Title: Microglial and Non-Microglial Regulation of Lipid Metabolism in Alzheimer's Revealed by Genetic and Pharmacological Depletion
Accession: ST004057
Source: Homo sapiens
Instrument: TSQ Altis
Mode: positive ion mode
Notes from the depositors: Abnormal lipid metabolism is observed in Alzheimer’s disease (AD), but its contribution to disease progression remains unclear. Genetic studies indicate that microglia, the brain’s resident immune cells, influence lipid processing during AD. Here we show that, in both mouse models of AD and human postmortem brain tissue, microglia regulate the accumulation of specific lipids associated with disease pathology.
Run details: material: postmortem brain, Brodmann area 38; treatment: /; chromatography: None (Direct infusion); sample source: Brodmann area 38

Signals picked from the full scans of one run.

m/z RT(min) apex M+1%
412.2 0.64 1.5e5 -
268.0 0.65 3.8e6 -
267.1 0.65 2.3e6 -
311.1 0.65 2.0e6 -
452.2 0.65 1.2e6 37
396.2 0.65 1.0e6 -
367.2 0.65 9.9e5 -
599.3 0.65 8.8e5 -
230.1 0.65 8.0e5 -
304.2 0.65 7.9e5 -
541.4 0.65 6.0e5 -
514.3 0.65 4.3e5 -
471.2 0.65 1.8e5 -
470.2 0.65 8.0e4 -
403.2 0.67 1.3e6 42
591.3 0.67 1.1e6 48
534.3 0.67 8.4e5 -
343.1 0.67 7.9e5 -
489.2 0.67 6.7e5 -
315.1 0.67 6.6e5 21
435.2 0.67 6.2e5 -
314.2 0.67 5.8e5 -
234.0 0.67 5.8e5 -
457.2 0.67 5.2e5 -
364.2 0.67 5.1e5 -
258.1 0.67 5.0e5 -
318.2 0.67 3.3e5 -
474.2 0.67 3.2e5 -
202.1 0.67 2.8e5 -
346.1 0.67 2.4e5 -
375.2 0.67 2.2e5 -
400.8 0.67 6.5e4 -
402.3 0.68 2.0e6 -
397.2 0.68 1.3e6 31
303.1 0.68 1.2e6 -
532.3 0.68 9.6e5 -
533.3 0.68 9.3e5 -
492.3 0.68 8.1e5 -
482.2 0.68 8.1e5 -
274.1 0.68 7.5e5 -
443.2 0.68 6.4e5 39
275.1 0.68 6.1e5 -
574.4 0.68 4.7e5 -
236.1 0.68 4.4e5 -
454.3 0.68 4.1e5 39
347.2 0.68 3.7e5 -
455.1 0.68 3.2e5 -
557.4 0.68 2.8e5 -
298.1 0.68 2.3e5 -
313.1 0.69 1.5e6 -
227.1 0.69 1.5e6 -
508.3 0.69 1.2e6 25
567.3 0.69 7.6e5 -
360.1 0.69 7.1e5 -
387.1 0.69 5.9e5 -
573.3 0.69 4.9e5 -
507.5 0.69 4.3e5 -
317.1 0.69 4.3e5 -
436.3 0.69 3.9e5 -
437.2 0.69 3.8e5 -
276.1 0.69 3.2e5 -
438.2 0.69 2.9e5 -
558.8 0.69 2.4e5 -
411.7 0.69 4.6e4 -
295.1 0.71 3.0e6 24
251.0 0.71 2.5e6 9
595.3 0.71 1.3e6 -
335.1 0.71 1.3e6 23
551.3 0.71 1.2e6 -
490.3 0.71 9.7e5 -
552.3 0.71 9.7e5 -
491.2 0.71 6.5e5 -
406.2 0.71 6.2e5 -
568.3 0.71 5.7e5 -
395.2 0.71 4.7e5 -
428.2 0.71 4.6e5 -
224.0 0.71 3.7e5 -
361.1 0.71 3.3e5 -
358.2 0.71 2.5e5 -
394.3 0.71 2.2e5 -
473.3 0.71 2.0e5 -
359.1 0.71 1.8e5 -
355.2 0.72 9.6e5 -
356.1 0.72 7.5e5 -
392.1 0.72 6.1e5 -
292.1 0.72 4.6e5 -
566.6 0.72 4.0e5 -
294.2 0.72 3.8e5 -
598.6 0.72 3.1e5 -
596.9 0.72 3.0e5 -
418.3 0.72 2.8e5 -
593.6 0.72 2.8e5 -
373.2 0.72 2.3e5 -
374.2 0.72 2.1e5 -
543.9 0.72 2.1e5 -
458.1 0.72 1.3e5 -
476.6 0.72 6.4e4 -
323.1 0.73 3.1e6 11
409.2 0.73 1.5e6 43
269.1 0.73 1.3e6 -
